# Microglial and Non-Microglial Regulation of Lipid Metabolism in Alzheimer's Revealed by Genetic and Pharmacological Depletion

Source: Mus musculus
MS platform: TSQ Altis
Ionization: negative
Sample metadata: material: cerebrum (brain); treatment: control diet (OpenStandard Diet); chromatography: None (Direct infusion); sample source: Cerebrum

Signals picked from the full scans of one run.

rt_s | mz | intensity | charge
33 | 851.2 | 4.9e4 | -
33 | 838.1 | 4.4e4 | -
33 | 804.2 | 4.2e4 | -
33 | 942.9 | 4.1e4 | -
33 | 707.4 | 4.0e4 | -
33 | 643.4 | 4.0e4 | -
33 | 912.3 | 4.0e4 | -
33 | 629.7 | 3.9e4 | -
33 | 663.6 | 3.7e4 | -
33 | 771.3 | 2.9e4 | -
33 | 967.5 | 2.4e4 | -
34 | 886.7 | 7.9e4 | -
34 | 623.3 | 6.9e4 | -
34 | 757.3 | 5.0e4 | -
34 | 851.6 | 4.9e4 | -
34 | 719.8 | 4.6e4 | -
34 | 638.0 | 4.3e4 | -
34 | 642.0 | 4.1e4 | -
34 | 900.2 | 3.9e4 | 1
34 | 805.1 | 3.8e4 | -
34 | 964.9 | 3.7e4 | -
34 | 725.7 | 3.7e4 | -
34 | 652.5 | 3.7e4 | -
34 | 783.9 | 3.5e4 | -
34 | 940.2 | 3.3e4 | -
34 | 963.8 | 2.6e4 | -
34 | 986.2 | 2.5e4 | -
34 | 972.3 | 2.5e4 | -
34 | 796.7 | 6.3e4 | -
34 | 842.3 | 6.1e4 | -
34 | 605.2 | 5.9e4 | -
34 | 745.1 | 5.6e4 | -
34 | 824.0 | 5.3e4 | -
34 | 656.2 | 5.1e4 | -
34 | 781.5 | 4.4e4 | -
34 | 692.7 | 4.2e4 | -
34 | 891.0 | 4.0e4 | 1
34 | 813.9 | 4.0e4 | -
34 | 759.4 | 3.9e4 | -
34 | 922.8 | 3.9e4 | -
34 | 795.8 | 3.7e4 | -
34 | 968.4 | 3.6e4 | -
34 | 732.4 | 3.4e4 | -
34 | 997.2 | 3.2e4 | -
34 | 855.3 | 3.0e4 | -
34 | 871.0 | 3.0e4 | -
34 | 938.4 | 2.9e4 | -
34 | 991.4 | 2.8e4 | -
34 | 948.0 | 2.7e4 | -
34 | 974.0 | 2.5e4 | -
34 | 932.6 | 2.1e4 | -
35 | 727.3 | 5.6e4 | -
35 | 688.5 | 5.6e4 | -
35 | 752.8 | 5.3e4 | -
35 | 847.6 | 5.1e4 | -
35 | 724.3 | 5.1e4 | -
35 | 818.3 | 5.0e4 | -
35 | 677.3 | 4.5e4 | -
35 | 601.6 | 3.8e4 | -
35 | 635.0 | 3.3e4 | -
35 | 645.3 | 3.3e4 | -
35 | 620.7 | 3.0e4 | -
35 | 674.1 | 2.9e4 | -
35 | 606.6 | 2.9e4 | -
35 | 662.8 | 2.8e4 | -
35 | 640.6 | 2.8e4 | -
35 | 721.7 | 2.5e4 | -
35 | 990.7 | 2.5e4 | -
35 | 712.8 | 2.2e4 | -
35 | 953.3 | 1.9e4 | -
36 | 679.0 | 6.1e4 | -
36 | 803.4 | 4.3e4 | -
36 | 818.7 | 3.3e4 | -
36 | 698.6 | 2.2e4 | -
36 | 965.7 | 1.6e4 | -
37 | 833.6 | 4.5e4 | -
38 | 689.7 | 2.2e4 | -
38 | 682.7 | 1.9e4 | -
38 | 952.9 | 8.9e3 | -
39 | 617.5 | 3.7e4 | -
40 | 680.4 | 1.5e4 | -
41 | 896.8 | 1.0e4 | -
42 | 639.8 | 9.5e3 | -
